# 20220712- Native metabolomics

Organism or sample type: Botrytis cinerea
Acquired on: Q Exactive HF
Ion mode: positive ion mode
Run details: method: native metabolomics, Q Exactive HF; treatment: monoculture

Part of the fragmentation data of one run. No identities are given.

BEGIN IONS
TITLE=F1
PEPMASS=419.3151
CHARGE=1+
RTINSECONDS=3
57.0705 52
71.0861 100
85.1016 51
122.8855 2
149.0233 90
221.1191 6
221.1411 3
END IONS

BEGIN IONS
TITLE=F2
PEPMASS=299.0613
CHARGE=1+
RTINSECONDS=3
73.0473 11
91.0575 16
121.1061 9
225.1424 15
227.0402 13
268.9974 33
283.0498 18
285.0277 100
END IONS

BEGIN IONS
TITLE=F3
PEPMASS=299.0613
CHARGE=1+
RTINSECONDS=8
62.0401 9
91.0578 24
139.8918 8
222.9500 20
267.0155 10
268.9962 27
283.0483 34
285.0284 100
299.0602 11
END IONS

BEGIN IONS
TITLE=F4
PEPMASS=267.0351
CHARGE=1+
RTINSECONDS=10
73.0471 66
91.0576 100
229.0004 54
252.9823 26
267.0320 24
END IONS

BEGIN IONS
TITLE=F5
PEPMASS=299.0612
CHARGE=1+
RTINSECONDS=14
52.0335 8
73.0474 11
91.0576 10
115.9608 9
227.0393 15
256.7929 11
268.9976 32
276.1783 10
283.0491 24
285.0279 100
299.0623 11
END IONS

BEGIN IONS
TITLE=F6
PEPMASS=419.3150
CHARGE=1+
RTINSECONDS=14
57.0706 47
71.0861 100
84.0669 2
85.1017 49
149.0234 87
223.7921 2
386.1303 3
END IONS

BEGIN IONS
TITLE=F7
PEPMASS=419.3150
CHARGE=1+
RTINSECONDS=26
57.0705 50
71.0861 100
85.1017 53
149.0232 92
END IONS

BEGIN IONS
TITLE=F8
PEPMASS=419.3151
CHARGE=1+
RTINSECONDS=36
57.0705 58
71.0861 100
85.1017 60
149.0233 93
238.1226 3
303.3269 4
410.8655 3
END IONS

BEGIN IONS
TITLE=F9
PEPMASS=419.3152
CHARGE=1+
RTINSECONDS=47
56.0737 2
57.0706 48
69.0442 2
71.0861 100
74.8776 3
76.9448 3
82.9675 3
85.1017 51
149.0234 98
158.0590 3
167.0343 5
274.9696 3
303.3282 4
316.7740 3
END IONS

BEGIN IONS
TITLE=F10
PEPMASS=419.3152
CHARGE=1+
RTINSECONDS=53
57.0706 48
71.0861 100
85.1017 51
90.9772 6
149.0234 87
223.8021 8
277.8707 3
END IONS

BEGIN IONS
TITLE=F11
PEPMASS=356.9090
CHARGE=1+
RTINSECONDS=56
90.9771 100
91.0576 4
116.8429 3
220.9346 40
263.7697 3
288.9216 5
303.3160 4
END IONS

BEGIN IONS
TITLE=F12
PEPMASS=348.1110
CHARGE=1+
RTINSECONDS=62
69.0339 4
71.0348 3
74.0972 3
97.0288 16
104.8464 2
124.0010 3
126.0376 3
127.0382 5
136.0617 4
172.0427 100
172.0757 8
218.1727 2
280.1031 6
316.0842 6
348.1087 34
END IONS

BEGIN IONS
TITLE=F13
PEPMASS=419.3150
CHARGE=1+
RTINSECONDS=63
57.0706 47
71.0861 100
85.1016 49
126.1005 3
129.9054 3
149.0233 84
221.8305 9
344.9347 3
350.9208 3
END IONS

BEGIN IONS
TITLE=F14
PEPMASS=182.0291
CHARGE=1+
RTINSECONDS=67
55.9350 3
80.9457 5
98.9556 2
116.9663 18
119.0494 2
122.0601 3
123.0437 4
130.9819 22
136.0757 13
144.9976 15
147.0433 3
154.9819 3
156.9980 7
159.0131 100
164.0705 8
165.0545 3
168.0133 2
175.0074 2
182.0284 3
END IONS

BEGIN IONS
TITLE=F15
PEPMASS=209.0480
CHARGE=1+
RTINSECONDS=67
55.9351 98
70.0656 79
127.0394 85
130.9824 87
132.8857 40
191.0368 52
209.0482 100
END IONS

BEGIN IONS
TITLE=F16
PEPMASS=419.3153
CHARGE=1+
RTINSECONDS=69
57.0705 52
71.0861 100
74.0967 3
85.1016 49
149.0234 85
325.1671 2
END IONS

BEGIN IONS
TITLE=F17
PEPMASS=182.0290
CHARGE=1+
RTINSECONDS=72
55.9350 2
80.9457 5
116.9664 17
130.9819 21
131.9534 2
136.0755 3
144.9610 2
144.9974 15
156.9974 9
159.0131 100
168.0134 3
175.0080 3
END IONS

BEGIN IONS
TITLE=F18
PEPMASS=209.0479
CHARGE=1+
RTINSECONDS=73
63.0811 29
78.8881 23
81.0340 24
131.9282 29
203.9380 46
209.0476 100
END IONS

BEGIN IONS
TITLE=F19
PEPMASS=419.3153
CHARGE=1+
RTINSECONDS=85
57.0705 53
71.0861 100
85.1017 55
119.9335 3
127.8762 3
128.1514 3
129.0710 3
149.0233 95
160.8625 3
315.6740 3
347.3813 3
417.0986 3
END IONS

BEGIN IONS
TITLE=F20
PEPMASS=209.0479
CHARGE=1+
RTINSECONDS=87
59.0496 25
65.0500 23
70.0657 31
109.0732 23
185.9270 33
203.9380 100
209.0471 38
END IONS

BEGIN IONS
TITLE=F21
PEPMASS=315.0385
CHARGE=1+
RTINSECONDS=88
56.9653 21
74.0968 8
85.9186 6
161.0124 9
182.9967 8
187.1117 16
189.0069 100
201.0064 19
207.0173 93
219.0173 52
END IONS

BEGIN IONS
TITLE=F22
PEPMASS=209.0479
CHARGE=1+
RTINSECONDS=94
70.0655 41
103.0385 28
116.9664 30
136.1266 34
162.0687 26
181.0970 39
203.9377 100
209.0479 62
END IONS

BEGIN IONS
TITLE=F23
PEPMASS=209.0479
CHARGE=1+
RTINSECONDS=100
70.0657 53
203.9377 100
209.0468 35
END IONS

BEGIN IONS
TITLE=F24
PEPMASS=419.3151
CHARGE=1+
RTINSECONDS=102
57.0706 50
71.0862 100
85.1017 47
149.0234 85
167.0341 3
END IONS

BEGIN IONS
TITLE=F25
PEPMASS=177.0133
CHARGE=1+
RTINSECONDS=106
59.0498 30
61.9142 5
62.9823 100
77.9382 5
88.0355 5
129.0594 5
131.0013 5
149.0112 12
149.0231 11
149.0954 5
153.9976 5
159.1158 12
177.0130 14
END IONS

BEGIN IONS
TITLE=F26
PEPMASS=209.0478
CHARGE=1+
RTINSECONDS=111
151.8679 31
203.9375 100
209.0464 42
END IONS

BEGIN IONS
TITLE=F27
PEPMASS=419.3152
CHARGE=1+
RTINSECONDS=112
57.0706 55
71.0861 100
85.1017 54
125.0069 3
149.0233 94
287.0615 3
303.3216 4
303.3603 3
END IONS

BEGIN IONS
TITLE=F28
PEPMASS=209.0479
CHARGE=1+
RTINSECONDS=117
185.9275 27
195.9545 17
203.9375 100
209.0467 39
END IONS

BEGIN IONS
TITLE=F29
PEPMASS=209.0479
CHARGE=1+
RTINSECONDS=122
185.9283 32
203.9380 100
209.0477 41
END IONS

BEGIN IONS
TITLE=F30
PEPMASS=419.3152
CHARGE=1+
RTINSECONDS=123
50.0055 2
57.0705 51
71.0861 100
84.9563 2
85.1016 46
149.0233 79
244.2081 3
290.3201 3
END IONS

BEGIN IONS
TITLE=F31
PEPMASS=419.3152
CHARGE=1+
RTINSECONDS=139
53.0030 3
57.0706 45
60.0743 3
71.0861 100
85.1016 46
98.0710 3
108.8641 3
149.0233 89
167.0340 3
247.9756 3
303.3234 4
417.3124 3
END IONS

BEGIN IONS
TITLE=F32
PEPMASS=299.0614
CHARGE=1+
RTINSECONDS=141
50.0165 4
91.0580 10
100.9600 4
121.0907 3
163.0785 4
211.1471 4
221.0917 7
221.1145 8
253.1961 5
266.9972 5
281.0498 7
283.0307 16
285.0273 15
299.0616 100
END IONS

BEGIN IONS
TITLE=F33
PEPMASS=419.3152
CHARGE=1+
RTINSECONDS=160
57.0706 49
71.0861 100
73.1005 3
85.1017 45
149.0234 84
END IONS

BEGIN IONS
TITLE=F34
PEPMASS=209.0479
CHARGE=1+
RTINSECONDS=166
185.9277 50
202.2339 14
203.9376 100
209.0471 18
END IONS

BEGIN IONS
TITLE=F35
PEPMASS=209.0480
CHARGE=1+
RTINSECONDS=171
51.9092 14
86.0389 16
157.8862 15
185.9278 45
186.9361 18
203.9383 100
209.0478 26
END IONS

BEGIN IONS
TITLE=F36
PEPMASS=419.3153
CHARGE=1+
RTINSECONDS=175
57.0706 59
71.0861 100
85.1017 52
149.0233 91
361.9062 3
END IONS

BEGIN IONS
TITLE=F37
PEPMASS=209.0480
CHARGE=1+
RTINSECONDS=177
61.0415 14
135.1155 14
185.9280 28
203.9384 100
209.0477 23
END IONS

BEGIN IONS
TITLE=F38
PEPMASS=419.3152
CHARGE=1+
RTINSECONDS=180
57.0706 53
71.0861 100
85.1016 54
114.1214 3
149.0234 94
303.3319 3
END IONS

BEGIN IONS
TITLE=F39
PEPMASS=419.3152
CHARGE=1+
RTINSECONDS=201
57.0705 51
71.0861 100
81.0724 3
85.1016 51
149.0233 90
169.1224 3
303.3428 4
END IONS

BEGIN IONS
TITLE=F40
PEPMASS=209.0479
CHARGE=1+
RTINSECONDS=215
93.2186 15
98.3777 17
185.9272 41
203.9389 100
END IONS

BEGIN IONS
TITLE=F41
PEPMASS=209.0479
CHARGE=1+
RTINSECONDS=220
80.9676 16
185.9272 27
203.9382 100
209.0468 28
END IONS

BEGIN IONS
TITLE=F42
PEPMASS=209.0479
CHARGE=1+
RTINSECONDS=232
80.8729 22
80.8788 24
149.0592 22
181.1340 30
185.9272 57
203.9391 100
209.0472 37
END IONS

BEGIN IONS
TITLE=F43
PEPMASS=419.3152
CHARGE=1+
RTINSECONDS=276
52.8960 3
57.0705 52
61.9197 4
71.0861 100
85.1016 53
103.9383 3
149.0233 96
184.9917 4
220.2316 9
220.2566 5
END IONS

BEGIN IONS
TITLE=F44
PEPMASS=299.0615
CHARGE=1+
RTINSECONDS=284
91.0574 9
197.0713 6
223.0868 16
224.0066 13
227.9331 6
239.9985 6
253.1965 8
265.7887 7
267.1132 43
268.9984 9
281.0518 9
283.0318 17
285.0296 18
296.7628 7
299.0615 100
END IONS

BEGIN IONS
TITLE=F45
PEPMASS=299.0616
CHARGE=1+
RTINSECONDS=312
91.0584 4
145.1015 3
185.0711 3
211.0858 8
223.0865 27
249.1017 12
253.1945 3
267.0795 3
267.0873 2
267.1125 100
267.1461 3
281.0531 3
283.0289 4
285.0293 5
299.0613 26
END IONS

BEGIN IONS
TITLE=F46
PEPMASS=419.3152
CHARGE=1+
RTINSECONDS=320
57.0706 50
60.9757 2
71.0861 85
79.9331 3
85.1016 45
122.0125 3
145.1737 3
149.0234 100
189.7800 3
223.9341 3
278.2450 3
END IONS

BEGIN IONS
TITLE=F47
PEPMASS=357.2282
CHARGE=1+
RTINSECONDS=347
57.0705 12
74.0970 100
91.0578 14
267.9555 6
END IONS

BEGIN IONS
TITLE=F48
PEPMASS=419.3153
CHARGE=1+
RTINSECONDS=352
51.9141 3
57.0706 44
62.0875 3
70.9836 2
71.0861 100
74.0966 3
85.1016 49
87.0032 3
120.8753 3
139.8920 3
149.0234 86
182.8721 3
303.3262 4
355.9667 3
END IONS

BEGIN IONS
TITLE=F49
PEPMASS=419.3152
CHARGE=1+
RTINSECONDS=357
52.9236 3
57.0705 47
71.0861 100
85.1017 40
89.8649 3
98.0136 3
149.0233 91
222.9424 4
222.9628 3
257.8030 3
303.3248 3
END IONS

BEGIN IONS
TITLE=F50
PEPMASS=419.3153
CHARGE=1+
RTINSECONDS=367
57.0706 59
71.0861 96
85.1017 54
148.1544 3
149.0233 100
222.7816 5
270.2866 3
END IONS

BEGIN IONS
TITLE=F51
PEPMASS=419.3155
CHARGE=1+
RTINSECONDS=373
57.0706 65
71.0861 99
74.0970 7
85.1017 44
149.0233 100
274.7631 4
END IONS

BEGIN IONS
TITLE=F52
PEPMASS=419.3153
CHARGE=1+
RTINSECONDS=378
57.0705 51
64.0779 3
71.0861 100
85.1016 51
149.0233 85
171.8247 3
274.9934 3
287.0048 3
308.0986 3
372.8746 3
END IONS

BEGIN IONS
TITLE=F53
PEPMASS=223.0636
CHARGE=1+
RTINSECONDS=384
73.0472 5
87.0914 2
88.8926 3
91.0579 7
93.0700 5
105.0700 7
121.0648 4
131.0493 4
149.0598 26
161.0600 7
177.0546 4
178.0627 5
195.1499 5
205.0269 3
205.0494 100
207.0332 7
209.0110 7
220.7631 5
223.0625 26
END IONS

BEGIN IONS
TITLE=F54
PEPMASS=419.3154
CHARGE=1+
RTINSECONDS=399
57.0706 48
58.9542 3
71.0862 100
74.0970 8
85.1017 45
149.0233 90
222.1989 8
264.2779 3
END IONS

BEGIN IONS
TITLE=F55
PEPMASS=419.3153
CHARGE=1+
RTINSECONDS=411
57.0706 44
71.0861 100
85.1017 38
149.0233 84
215.8014 2
216.0522 3
220.1903 11
319.7600 3
372.2601 3
END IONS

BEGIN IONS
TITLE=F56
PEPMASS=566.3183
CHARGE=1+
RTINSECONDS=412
69.0709 6
70.0657 98
86.0969 100
187.1079 96
239.1380 6
255.9219 6
END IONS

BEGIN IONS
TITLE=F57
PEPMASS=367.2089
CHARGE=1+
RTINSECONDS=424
59.0498 39
144.8555 6
146.8772 5
219.0742 36
254.0290 6
303.3251 8
314.3277 7
367.2095 100
END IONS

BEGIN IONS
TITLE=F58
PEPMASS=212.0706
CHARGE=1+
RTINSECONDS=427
129.0699 20
156.0808 100
184.0755 32
212.0708 13
END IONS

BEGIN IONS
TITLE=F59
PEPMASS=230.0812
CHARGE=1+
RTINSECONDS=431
129.0700 11
156.0808 100
184.0757 55
212.0706 29
230.0815 3
END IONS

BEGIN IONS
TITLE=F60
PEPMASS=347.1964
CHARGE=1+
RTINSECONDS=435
51.5796 5
53.0957 5
57.0707 13
57.5777 5
74.0970 100
96.5566 6
102.2604 5
143.6589 6
220.7939 19
END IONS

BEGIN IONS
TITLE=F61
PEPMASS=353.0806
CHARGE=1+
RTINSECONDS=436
53.0583 6
56.9654 16
74.0969 6
148.0072 6
166.0178 56
182.0120 28
184.0279 100
200.0224 22
210.0918 7
238.0541 11
250.0547 12
256.0634 22
268.0638 40
286.0766 29
312.0540 51
330.0635 17
END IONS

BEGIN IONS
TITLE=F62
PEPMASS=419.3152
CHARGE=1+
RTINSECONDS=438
55.0332 3
57.0705 48
71.0861 100
74.0970 7
85.1016 50
149.0233 82
154.9063 2
221.1164 7
378.0394 3
END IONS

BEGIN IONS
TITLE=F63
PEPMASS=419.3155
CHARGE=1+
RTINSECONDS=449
57.0705 53
71.0861 100
74.0968 5
81.0002 2
85.1017 48
88.0452 3
149.0234 90
251.8690 2
268.0302 2
END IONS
